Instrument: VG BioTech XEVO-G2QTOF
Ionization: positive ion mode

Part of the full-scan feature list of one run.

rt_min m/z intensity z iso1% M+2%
4.74 417.152 2.0e2 - - -
4.74 186.958 1.7e2 - - -
4.74 182.986 1.5e2 - - -
4.74 1291.389 1.2e2 - - -
4.78 433.113 3.7e2 - - -
4.80 647.278 1.6e2 - - -
4.80 628.277 1.2e2 - - -
4.82 235.172 3.2e2 - - -
4.84 563.419 3.8e2 - - -
4.84 787.308 2.8e2 - - -
4.88 111.020 4.1e2 - - -
4.88 147.930 1.4e2 - - -
4.90 579.156 4.3e2 - - -
4.90 265.182 2.0e2 - - -
4.92 636.326 2.1e2 - - -
4.92 763.287 1.8e2 - - -
4.92 305.246 1.7e2 - - -
4.92 169.980 1.5e2 - - -
4.92 128.951 1.2e2 - - -
4.94 619.247 4.6e2 - - -
4.94 137.095 4.3e2 - - -
4.94 321.243 3.1e2 - - -
4.94 325.112 2.1e2 - - -
4.94 139.110 2.0e2 - - -
4.94 157.118 1.8e2 - - -
4.94 323.262 1.2e2 - - -
4.94 171.990 1.2e2 - - -
4.95 632.283 3.8e2 - - -
4.97 163.038 3.7e2 - - -
4.97 207.141 3.2e2 - - -
4.97 612.252 1.5e2 - - -
4.97 526.287 1.2e2 - - -
4.97 629.267 1.1e2 - - -
5.00 662.227 4.5e2 - - -
5.00 211.170 3.1e2 - - -
5.00 345.299 2.2e2 - - -
5.00 153.128 1.4e2 - - -
5.00 565.189 1.4e2 - - -
5.00 493.183 1.2e2 - - -
5.02 219.178 3.2e2 - - -
5.02 547.219 2.0e2 - - -
5.02 680.243 1.9e2 - - -
5.02 175.150 1.4e2 - - -
5.02 109.103 1.4e2 - - -
5.02 512.195 1.3e2 - - -
5.03 666.192 4.6e2 - - -
5.03 159.116 2.4e2 - - -
5.03 339.257 2.4e2 - - -
5.03 175.142 1.8e2 - - -
5.03 203.177 1.7e2 - - -
5.03 181.122 1.6e2 - - -
5.03 225.146 1.6e2 - - -
5.03 341.269 1.6e2 - - -
5.03 165.124 1.2e2 - - -
5.05 357.266 2.5e2 - - -
5.05 123.117 1.7e2 - - -
5.05 659.380 1.5e2 - - -
5.05 628.238 1.3e2 - - -
5.07 439.255 2.9e2 - - -
5.07 674.222 1.9e2 - - -
5.07 133.104 1.4e2 - - -
5.07 764.132 1.2e2 - - -
5.09 650.301 2.7e2 - - -
5.09 539.218 2.2e2 - - -
5.09 591.160 1.4e2 - - -
5.09 704.259 1.4e2 - - -
5.13 482.176 3.2e2 - - -
5.13 761.124 2.9e2 - - -
5.13 1133.313 1.5e2 - - -
5.16 1117.324 2.9e2 - - -
5.16 550.193 2.1e2 - - -
5.16 207.138 1.6e2 - - -
5.18 235.171 3.1e2 - - -
5.20 690.212 3.0e2 - - -
5.20 221.191 1.5e2 - - -
5.20 107.086 1.2e2 - - -
5.22 439.278 4.1e2 - - -
5.22 237.186 1.6e2 - - -
5.22 145.101 1.4e2 - - -
5.22 547.210 1.2e2 - - -
5.22 233.152 1.2e2 - - -
5.26 530.209 3.3e2 - - -
5.26 527.185 3.1e2 - - -
5.26 691.220 2.5e2 - - -
5.26 207.064 2.0e2 - - -
5.28 818.270 4.1e2 - - -
5.28 163.111 1.4e2 - - -
5.30 539.208 1.5e2 - - -
5.30 181.086 1.3e2 - - -
5.34 431.217 3.0e2 - - -
5.34 621.183 3.0e2 - - -
5.34 175.146 2.0e2 - - -
5.34 321.239 1.8e2 - - -
5.34 557.214 1.7e2 - - -
5.34 854.435 1.4e2 - - -
5.38 662.218 2.4e2 - - -
5.38 163.040 2.1e2 - - -
5.38 110.021 1.9e2 - - -
5.39 579.193 3.6e2 - - -
5.39 465.202 2.8e2 - - -
